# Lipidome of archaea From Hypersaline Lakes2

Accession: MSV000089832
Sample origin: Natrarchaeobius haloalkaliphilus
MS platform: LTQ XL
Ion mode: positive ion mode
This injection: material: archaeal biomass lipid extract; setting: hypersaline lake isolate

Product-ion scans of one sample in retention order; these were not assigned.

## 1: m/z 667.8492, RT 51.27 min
strong (>30%): 547.0677 659.2830
medium (5-30%): 221.2722 229.7596 251.8025 273.8707 341.9870 357.2713 363.8541 385.9495 407.8463 614.9689 637.1917 650.2863

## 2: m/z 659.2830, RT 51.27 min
strong (>30%): 341.7635 547.0551 637.2119
medium (5-30%): 177.2146 273.7245 313.3299 319.7921 357.2840 363.7748 385.7935 407.4292 524.8076 538.3082 615.2894

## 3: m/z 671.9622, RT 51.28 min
strong (>30%): 376.8579 546.9411 547.6257 649.8817
medium (5-30%): 207.8082 229.8618 273.1882 282.3061 353.3824 383.3907 398.7656 506.5942 627.9987 629.0085

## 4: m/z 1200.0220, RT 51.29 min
strong (>30%): 1108.6364
medium (5-30%): 888.7211 987.7538 1072.7510 1073.4277 1088.6683 1089.8036 1109.5732 1145.9283 1163.6016 1179.6711 1182.2603
weak (<5%): 1036.6968 1180.6222

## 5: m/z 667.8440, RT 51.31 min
strong (>30%): 659.2053
medium (5-30%): 221.2207 273.8203 295.8442 313.3280 341.8794 357.2642 363.9564 386.0090 546.8375 547.5744 615.1659 637.1992 660.1833

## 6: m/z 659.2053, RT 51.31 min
strong (>30%): 341.8001 547.0341
medium (5-30%): 221.2171 251.7512 273.7863 295.7106 309.1766 357.3090 364.0113 385.8795 538.5456 614.9542 636.9566 637.5855

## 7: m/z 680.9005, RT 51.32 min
strong (>30%): 547.1688 663.4391 672.0026 672.7367
medium (5-30%): 177.1628 221.2679 251.8493 273.7682 376.9946 398.7245 548.0891 628.2574 650.5945 671.3184

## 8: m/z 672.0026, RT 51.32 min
strong (>30%): 547.0320
medium (5-30%): 221.2594 229.7429 243.1577 327.3801 353.8984 354.8059 376.7581 442.9190 538.3459 627.1822 628.1571 650.1176 652.6308

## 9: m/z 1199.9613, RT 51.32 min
strong (>30%): 1088.7766 1108.3209 1108.9346
medium (5-30%): 843.0925 888.5823 889.7289 987.5461 1036.8206 1073.1095 1089.7303 1145.7699 1179.7124 1180.7981 1182.1617

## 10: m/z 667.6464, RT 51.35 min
strong (>30%): 547.1301 658.9809 659.6699
medium (5-30%): 221.2209 265.2545 273.8535 313.2782 341.9489 357.2839 386.0354 407.8952 615.2039 637.2692 650.4236

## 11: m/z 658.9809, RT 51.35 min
strong (>30%): 221.2256 229.7838 341.9513 357.3445 363.9047 385.8125 546.9008 547.6368 615.1605
medium (5-30%): 251.7672 311.3630 313.3577 538.5424 637.1613

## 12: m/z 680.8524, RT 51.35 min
strong (>30%): 547.0934 672.1878
medium (5-30%): 221.2166 251.8947 273.8649 354.9215 376.9204 383.2897 398.9252 548.0231 650.2870 663.3658 670.9778 673.1219

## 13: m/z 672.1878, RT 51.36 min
strong (>30%): 546.8264
medium (5-30%): 221.0845 354.8267 376.9782 383.2963 398.8705 420.8600 464.7608 516.1307 530.1392 547.4949 627.7295 650.0979 652.5781

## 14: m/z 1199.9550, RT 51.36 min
strong (>30%): 1108.5801
medium (5-30%): 888.6251 889.4903 987.7083 988.7358 1073.0925 1088.6785 1089.6704 1109.6071 1145.9268 1163.4338 1179.7382 1182.2616 1199.9667

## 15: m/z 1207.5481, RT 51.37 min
strong (>30%): 993.8437 999.7874 1018.4954 1050.9893 1122.0520 1127.8850 1136.8688 1184.2676 1188.1572 1189.1036 1191.1912 1198.5663 1205.0070 1205.6676

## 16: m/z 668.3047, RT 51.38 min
strong (>30%): 547.1627 659.0106 659.7072
medium (5-30%): 177.1471 221.1943 251.8498 273.8377 341.9539 357.4098 364.0614 385.7829 615.3198 637.2653 650.1762

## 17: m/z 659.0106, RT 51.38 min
strong (>30%): 341.8598 363.9022 546.8874 547.6761 637.2158
medium (5-30%): 221.2395 265.2263 295.8282 313.3583 319.6923 357.2794 385.6977 524.7335 615.0627

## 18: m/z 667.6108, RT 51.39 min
strong (>30%): 547.1422 658.9762 659.6481
medium (5-30%): 221.1910 229.7847 273.7409 313.2656 341.9946 357.3047 363.7793 385.8330 407.9703 615.2057 637.1306

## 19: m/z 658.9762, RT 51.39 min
strong (>30%): 177.1881 251.8922 273.8159 319.8174 363.7213 547.0455
medium (5-30%): 133.1239 229.7357 265.2576 341.8238 385.7540 407.7954 615.1429 637.1959

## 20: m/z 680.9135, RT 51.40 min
strong (>30%): 547.1339 663.4957 672.0058 672.7071
medium (5-30%): 221.1977 229.7662 251.7384 339.4156 355.0416 420.7338 548.1973 628.2874 650.2694 671.2220

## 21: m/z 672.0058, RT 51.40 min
strong (>30%): 547.0095
medium (5-30%): 177.2154 221.2635 251.7353 265.2380 273.9152 339.3309 376.7714 383.2233 398.7574 538.5141 547.8748 627.9492 650.0544

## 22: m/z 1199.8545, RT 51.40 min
strong (>30%): 1108.6565
medium (5-30%): 888.6603 987.6660 1036.7594 1073.1256 1088.7098 1089.6174 1109.5793 1145.7454 1163.6995 1179.3066 1179.9513 1182.0659
weak (<5%): 1183.9432

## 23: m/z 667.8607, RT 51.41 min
strong (>30%): 547.1229 658.9651 659.6861
medium (5-30%): 221.1693 229.7432 251.8423 273.8751 342.0240 357.3990 363.7490 548.1059 615.2153 637.3981 650.3139

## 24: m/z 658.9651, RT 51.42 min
strong (>30%): 385.8038 546.9334
medium (5-30%): 177.1568 221.1898 273.8221 296.0848 313.3757 319.8775 341.7377 357.2753 363.7309 525.1549 614.9386 636.9508

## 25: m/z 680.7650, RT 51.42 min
strong (>30%): 547.1260 663.4857 672.2183
medium (5-30%): 177.1182 251.7750 273.8049 295.9354 377.0079 383.4732 548.1132 627.9316 628.7581 650.2053 671.2156

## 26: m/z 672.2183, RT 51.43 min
strong (>30%): 546.9097 547.7036 628.0844
medium (5-30%): 221.2019 251.9471 274.0161 296.0680 353.3547 354.8939 383.4500 398.9588 420.2434 603.8259 649.8818

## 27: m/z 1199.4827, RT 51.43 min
strong (>30%): 1088.6931 1108.5569
medium (5-30%): 842.1633 888.5482 1072.6840 1089.7084 1145.8701 1163.3223 1164.0376 1179.5122 1180.3822 1181.5293 1182.2870 1197.1577

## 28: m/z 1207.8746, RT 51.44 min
strong (>30%): 1114.4105 1127.8203 1131.7297 1182.2974 1187.9573 1188.5917 1189.8169 1191.8804 1197.0195 1201.4653 1205.1221 1206.1482
medium (5-30%): 1161.0662 1190.8571

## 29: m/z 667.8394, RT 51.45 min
strong (>30%): 547.1403 659.0410 659.7347
medium (5-30%): 221.1034 229.8678 273.8213 295.8134 341.7290 357.3557 363.9252 386.0074 407.8370 637.7225 650.7829

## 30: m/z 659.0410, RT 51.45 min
strong (>30%): 341.9033 547.1033
medium (5-30%): 177.1791 229.8353 251.9196 273.9727 313.2505 319.9230 363.8650 385.7443 525.0452 538.6862 615.2137 636.9858

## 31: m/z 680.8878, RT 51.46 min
strong (>30%): 672.2714
medium (5-30%): 221.1133 229.7440 273.8571 295.6772 317.8436 339.3804 398.9939 546.8549 547.6197 628.8179 650.2101 663.6508 671.3160

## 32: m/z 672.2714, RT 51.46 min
strong (>30%): 547.0650
medium (5-30%): 177.1345 221.2071 229.7375 251.7978 265.2162 339.1517 339.9451 355.0051 360.8592 420.8676 606.1238 618.2481 628.0458

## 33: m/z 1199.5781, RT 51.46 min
strong (>30%): 1088.6217 1108.5564
medium (5-30%): 888.5533 987.7416 1036.7717 1072.9983 1089.6606 1145.6826 1146.7097 1163.8042 1164.7849 1179.7358 1182.3849 1196.3743

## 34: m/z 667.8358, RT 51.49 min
strong (>30%): 547.1022 659.0215 659.7930
medium (5-30%): 177.1114 251.8470 273.9022 295.8749 313.2592 342.0441 363.7403 385.7768 407.8547 615.1911 637.1796

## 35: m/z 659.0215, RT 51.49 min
strong (>30%): 320.0125 341.8596 363.7190 547.0396 615.1639
medium (5-30%): 177.1929 207.8544 229.8642 251.7888 273.7595 313.2605 385.6962 524.7625 637.0526

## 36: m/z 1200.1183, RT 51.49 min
strong (>30%): 1088.7136 1108.1543 1108.8790
medium (5-30%): 888.7646 889.7709 987.6849 988.6469 1073.1082 1089.7999 1145.6932 1163.7261 1179.7332 1180.7863 1182.2198

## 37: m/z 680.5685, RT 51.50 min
strong (>30%): 547.1270 663.6178 672.1959
medium (5-30%): 177.1919 221.2308 251.8507 273.8977 355.0037 377.0251 398.6818 548.1016 628.2380 650.2318 671.1849

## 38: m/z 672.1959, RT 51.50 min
strong (>30%): 546.9877
medium (5-30%): 221.2297 229.8586 250.7876 273.8008 295.7998 309.2275 339.2750 398.0982 529.6640 538.3781 553.0720 618.9284 670.5454

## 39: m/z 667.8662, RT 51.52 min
strong (>30%): 659.1443
medium (5-30%): 221.1361 273.8287 295.7894 313.3307 341.8325 357.2951 363.9632 385.9748 546.8678 547.6438 615.2366 637.7201 650.6743

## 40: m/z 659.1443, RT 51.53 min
strong (>30%): 357.2564 363.9407 385.8278 546.8685 547.5640 615.0276
medium (5-30%): 177.1684 229.7769 243.1091 265.3169 341.6717 407.8715 524.7290 636.7921

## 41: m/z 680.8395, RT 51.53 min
strong (>30%): 546.9006 547.6683 663.4322 672.1920
medium (5-30%): 177.1833 221.2020 273.7610 339.3757 376.9177 627.8613 628.7147 650.3915 671.1791 673.2106

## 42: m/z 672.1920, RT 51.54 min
strong (>30%): 547.0339
medium (5-30%): 177.1706 229.8673 251.8024 265.2929 273.8067 295.7310 353.3100 354.7574 376.7310 398.8371 547.9642 627.9401 650.2213

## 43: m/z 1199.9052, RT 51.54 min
strong (>30%): 1088.6827 1108.2582 1108.8771
medium (5-30%): 888.6332 889.6646 987.5972 1036.7532 1073.0242 1089.6233 1163.9653 1179.7054 1180.6835 1181.6489 1182.3335

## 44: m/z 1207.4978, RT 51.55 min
strong (>30%): 1050.8540 1086.3119 1121.9275 1179.4156 1191.0576 1191.9701 1205.0092
medium (5-30%): 684.6388 995.0872 1164.2548 1188.5474 1189.8779 1194.2097 1197.0620

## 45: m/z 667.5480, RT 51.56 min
strong (>30%): 547.0871 659.2122
medium (5-30%): 177.0981 221.2380 273.9389 313.3291 341.9780 357.2594 363.9504 386.0163 614.9943 615.7844 637.1022 649.7429

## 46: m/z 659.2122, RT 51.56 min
strong (>30%): 546.9423 637.1425
medium (5-30%): 177.1490 251.7715 273.8647 309.3820 341.8538 357.3495 363.7229 385.9223 493.7968 524.9464 547.7684 615.0101

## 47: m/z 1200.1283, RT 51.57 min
strong (>30%): 1088.7206 1108.1960 1108.8975
medium (5-30%): 888.7307 889.8274 987.6975 988.6482 1072.9900 1089.8046 1109.8373 1163.8785 1179.6443 1180.7471 1182.2919

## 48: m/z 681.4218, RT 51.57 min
strong (>30%): 547.1481 663.5942 672.0310 672.7841
medium (5-30%): 177.1307 229.7688 251.7946 273.7836 295.8298 398.6589 548.1694 628.2746 664.5563 671.0974

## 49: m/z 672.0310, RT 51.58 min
strong (>30%): 546.9236 547.6719 627.9541
medium (5-30%): 177.1979 207.9811 221.2461 229.7940 251.8068 338.7136 353.2577 376.7779 443.1170 538.4382 650.0488

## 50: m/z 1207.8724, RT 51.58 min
strong (>30%): 994.9492 1039.9491 1088.5294 1151.6877 1160.8445 1170.0010 1191.5686 1192.4078 1195.8138 1203.0664 1205.2689 1206.0776
medium (5-30%): 1185.2289 1186.0310

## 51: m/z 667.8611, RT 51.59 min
strong (>30%): 659.1540
medium (5-30%): 177.1898 221.2105 295.7449 313.3049 341.7276 357.2228 364.0404 385.8883 538.3805 546.9000 547.6299 615.8163 637.8000

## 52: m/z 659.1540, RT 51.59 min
strong (>30%): 547.1461
medium (5-30%): 177.2242 221.1859 229.7854 251.8229 265.1288 341.7786 357.2437 363.7668 385.7997 538.3389 615.0826 637.0397 637.6772

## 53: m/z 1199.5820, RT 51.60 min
strong (>30%): 1108.7588
medium (5-30%): 843.1567 888.6634 889.7208 1036.6133 1073.4329 1088.8398 1089.8687 1145.5194 1146.2084 1163.7537 1179.8865 1180.6865 1182.4832

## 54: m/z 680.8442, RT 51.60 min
strong (>30%): 546.9007 547.6041 663.6575 671.4393 672.0729 672.7432
medium (5-30%): 177.2144 221.2696 229.7562 273.7168 420.8604 628.2711 650.3747 663.0078

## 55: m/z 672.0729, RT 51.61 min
strong (>30%): 251.7558 547.0394
medium (5-30%): 177.2235 221.2650 229.8667 265.2481 273.7224 355.0593 383.2996 398.6925 525.0272 538.2742 628.2065 649.2261

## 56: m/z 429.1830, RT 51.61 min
strong (>30%): 235.1309
medium (5-30%): 336.3708 366.3789 382.3055 384.3163 411.2311 412.2280
weak (<5%): 269.2883 409.1754

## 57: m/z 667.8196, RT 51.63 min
strong (>30%): 659.1678
medium (5-30%): 229.8081 251.8296 341.7981 357.2365 363.8648 385.9386 407.9047 546.9252 547.6332 615.0150 615.7850 637.2258 660.1912

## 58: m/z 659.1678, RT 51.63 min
strong (>30%): 221.2197 251.7270 341.8929 363.7939 385.8876 547.1013 615.3190 637.0898
medium (5-30%): 229.8118 295.8250 309.2816 319.8792 524.9097 538.3839

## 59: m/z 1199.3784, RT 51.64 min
strong (>30%): 1088.7927 1108.1992 1108.8801
medium (5-30%): 841.5961 954.8105 1072.9847 1089.7600 1112.6252 1145.8430 1161.0303 1163.4937 1164.1194 1179.6942 1181.9602

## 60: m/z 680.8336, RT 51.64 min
strong (>30%): 547.1245 663.5071 672.0937 672.7259
medium (5-30%): 221.2461 251.8173 273.7923 339.6513 376.9977 548.1548 628.2787 650.2451 664.4402 671.2328

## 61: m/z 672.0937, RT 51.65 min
strong (>30%): 546.8510 547.5181
medium (5-30%): 199.1674 220.9657 251.8312 295.6779 353.3464 383.2067 398.7778 420.8986 573.7936 618.1348 628.2296 650.7029

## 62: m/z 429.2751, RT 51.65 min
strong (>30%): 235.0914
medium (5-30%): 269.1527 336.3151 366.2760 382.3679 383.3072 384.2984 409.2840 411.2822 412.1854

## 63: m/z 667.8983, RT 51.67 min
strong (>30%): 547.2415 659.1641
medium (5-30%): 177.1745 221.2466 251.8001 273.7861 295.7793 341.9785 357.2592 364.0253 615.1758 637.2418 650.2091 660.1348

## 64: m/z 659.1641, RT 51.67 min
strong (>30%): 363.7178 547.0568
medium (5-30%): 221.2828 251.8599 265.2784 273.8539 313.3695 319.9506 341.8228 385.7930 524.8503 538.3659 615.0633 636.9161

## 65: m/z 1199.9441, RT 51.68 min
strong (>30%): 1088.7509 1108.5833
medium (5-30%): 888.6524 987.5173 1073.1062 1089.8025 1109.4414 1145.7563 1146.8313 1163.6726 1179.6757 1180.8691 1181.7871 1182.5276

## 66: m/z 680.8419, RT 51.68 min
strong (>30%): 546.9199 663.5203 672.1863
medium (5-30%): 177.1526 221.2632 273.7556 339.3793 547.5251 548.2106 628.1249 650.1764 664.6096 671.1603 673.2568

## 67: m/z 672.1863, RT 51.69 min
strong (>30%): 177.2247 546.9659
medium (5-30%): 221.2094 273.6937 339.2277 354.2949 355.0358 420.8581 445.4992 538.8411 547.6793 649.8547 650.8026 652.4635

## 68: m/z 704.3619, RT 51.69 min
strong (>30%): 569.1545 695.1192 695.7415
medium (5-30%): 229.8342 251.7755 273.8361 341.3525 355.9552 377.9247 400.0132 570.1159 651.7636 673.0109 687.0010

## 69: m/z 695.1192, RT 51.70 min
strong (>30%): 341.4197 355.7839 377.8295 385.3273 568.8767 650.9218
medium (5-30%): 177.1855 229.9157 251.8262 334.0369 399.9077 569.5143 651.6550 672.9969

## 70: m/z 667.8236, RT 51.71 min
strong (>30%): 547.0874 659.3185
medium (5-30%): 221.1965 251.8839 273.7878 341.8711 357.2558 364.1513 385.7962 547.9901 615.2197 637.1848 650.2767 658.5696

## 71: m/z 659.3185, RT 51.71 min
strong (>30%): 546.9413 547.6523
medium (5-30%): 177.1771 221.1534 265.2386 317.8768 319.8999 341.7644 357.2026 363.8085 430.0417 593.1068 615.0702 636.9789

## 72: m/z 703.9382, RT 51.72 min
strong (>30%): 569.1053 695.2438
medium (5-30%): 221.1061 229.8373 273.7915 355.7906 377.8950 385.3134 399.8617 651.7514 673.2610 686.7054 694.4620 696.2770

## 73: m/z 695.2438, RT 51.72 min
strong (>30%): 355.9978 569.1304 651.1029 673.2120
medium (5-30%): 221.2476 229.8405 251.8025 273.8069 333.7770 378.1151 385.4050 397.2841 399.7949 679.5598

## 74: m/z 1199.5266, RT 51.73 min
strong (>30%): 1108.5310
medium (5-30%): 842.3028 888.4845 987.8683 1072.7756 1088.7612 1145.8646 1163.5884 1164.8416 1176.1663 1179.8054 1181.8234 1196.7455 1197.5684

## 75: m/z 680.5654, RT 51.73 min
strong (>30%): 547.1357 663.5108 671.9910
medium (5-30%): 251.9121 273.8564 355.1221 376.9472 398.7120 443.0058 548.0771 628.3015 649.9338 671.1133 672.7440

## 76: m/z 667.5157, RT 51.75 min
strong (>30%): 546.8892 659.1551
medium (5-30%): 221.2065 251.8360 273.9014 295.8285 313.3572 341.9735 357.2396 363.8228 386.0674 547.5435 615.1412 636.9211

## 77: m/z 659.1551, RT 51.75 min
strong (>30%): 546.9731
medium (5-30%): 177.1532 221.2218 229.7697 252.0614 319.7134 342.0265 357.3209 363.7846 385.9276 515.8689 524.9774 615.2595 637.3058

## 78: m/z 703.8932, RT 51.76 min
strong (>30%): 569.1284 694.9625 695.7206
medium (5-30%): 177.2193 221.1317 273.8524 341.3305 355.9267 378.0185 385.2891 399.7270 570.0614 651.3183 673.0095

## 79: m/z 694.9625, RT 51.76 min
strong (>30%): 177.1514 221.2313 251.8190 265.2107 273.7455 282.3050 333.7983 355.9286 377.8573 385.3809 568.7601 569.5914 650.7978 673.1478

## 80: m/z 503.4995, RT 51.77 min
strong (>30%): 133.0771 177.1636 221.1761 265.2879 309.1610 415.3475 459.2863
medium (5-30%): 283.2357 353.3306 371.3432 397.2287 416.4130 460.3087 485.4081

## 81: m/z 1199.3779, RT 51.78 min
strong (>30%): 1088.8231 1108.3124 1108.9751
medium (5-30%): 406.3416 888.6144 897.6579 1089.7502 1145.8267 1161.6396 1163.7894 1169.8486 1181.9453 1190.2563 1197.0917

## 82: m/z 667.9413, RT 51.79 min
strong (>30%): 547.1203 659.2192
medium (5-30%): 221.2429 251.8045 273.8678 295.7678 313.3260 341.9265 363.8209 385.9757 615.0040 615.7161 637.1848 658.1578

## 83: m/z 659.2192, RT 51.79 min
strong (>30%): 229.8217 273.7873 547.1167
medium (5-30%): 221.2305 265.2721 295.6901 319.8723 341.7288 357.3709 363.7600 385.9396 407.9325 524.7756 637.0490

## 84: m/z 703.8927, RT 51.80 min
strong (>30%): 569.1547 695.3499
medium (5-30%): 177.1695 221.1375 229.7942 251.8494 355.7744 378.1395 385.3009 399.8652 651.2665 673.2808 686.4828 694.0878

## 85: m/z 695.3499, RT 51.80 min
strong (>30%): 177.2076 355.9628 568.8635 651.2521 673.0607 679.6332
medium (5-30%): 229.8277 251.8543 265.2040 333.9354 385.3597 399.8271 525.0466 569.5529

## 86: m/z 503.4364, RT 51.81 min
strong (>30%): 133.1127 177.1297 221.1471 309.2379 415.3346 459.3377
medium (5-30%): 175.1832 265.2452 283.1654 353.2111 371.3236 397.3993 460.3643 485.3712

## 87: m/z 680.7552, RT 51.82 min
strong (>30%): 547.0892 663.4701 672.2108
medium (5-30%): 221.1350 251.7658 273.8219 339.3989 398.9572 548.0776 628.1819 650.1623 664.4144 671.1177 673.1473

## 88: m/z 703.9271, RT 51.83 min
strong (>30%): 695.0389 695.7914
medium (5-30%): 177.1179 229.7780 251.8585 295.7101 333.9894 356.0132 385.3496 399.7376 568.9183 569.6472 651.3970 673.0985

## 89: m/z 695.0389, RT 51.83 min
strong (>30%): 229.8425 251.8564 265.3295 355.7812 377.9491 399.8851 421.7427 568.9105 673.0633 679.4929
medium (5-30%): 221.1520 274.0720 295.7531 651.0286

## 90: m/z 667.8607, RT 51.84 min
strong (>30%): 547.1614 658.9059 659.6562
medium (5-30%): 221.2569 229.7941 273.8699 342.0137 364.0029 407.8927 548.0480 615.1938 637.3154 649.1602 657.2989

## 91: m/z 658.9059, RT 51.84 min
strong (>30%): 251.7163 341.8184 363.9611 546.9434 615.0490
medium (5-30%): 199.1853 265.2931 313.3506 353.2821 357.2682 385.7271 524.8450 538.8013 547.6413
